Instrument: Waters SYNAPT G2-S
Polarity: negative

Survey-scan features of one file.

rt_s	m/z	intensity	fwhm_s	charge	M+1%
54	432.856	2.9e3	6	-	-
54	720.779	2.8e3	6	-	-
54	788.766	2.6e3	5	-	-
54	536.882	2.5e3	8	-	-
54	128.960	2.3e3	7	-	-
54	804.739	2.3e3	6	-	-
54	704.804	2.3e3	6	-	-
54	956.687	2.0e3	5	-	-
54	736.752	2.0e3	6	-	-
54	888.700	2.0e3	5	-	-
54	452.922	1.9e3	9	-	-
54	364.869	1.7e3	4	-	-
54	516.817	1.6e3	6	-	-
54	772.790	1.5e3	6	-	-
54	668.765	1.4e3	6	-	-
54	1008.699	1.3e3	5	-	-
54	924.737	1.2e3	5	-	-
54	312.019	1.1e3	6	-	-
54	1076.686	1.1e3	5	-	-
54	570.829	1.1e3	6	-	-
54	350.893	1.1e3	4	-	-
54	722.779	1.0e3	6	-	-
54	752.726	1.0e3	4	-	-
54	586.804	1.0e3	6	-	-
54	604.871	9.9e2	6	-	-
54	638.816	9.5e2	5	-	-
54	486.868	9.4e2	6	-	-
54	502.841	9.0e2	6	-	-
54	822.710	9.0e2	6	-	-
54	738.751	8.5e2	5	-	-
54	520.910	7.5e2	5	-	-
54	448.830	7.3e2	6	-	-
54	824.804	6.2e2	5	-	-
54	706.802	5.3e2	5	-	-
54	212.921	4.7e2	4	-	-
54	672.857	4.1e2	6	-	-
54	842.777	3.5e2	6	-	-
55	620.844	3.0e3	5	-	-
55	856.752	2.3e3	5	-	-
55	173.104	2.1e3	8	-	-
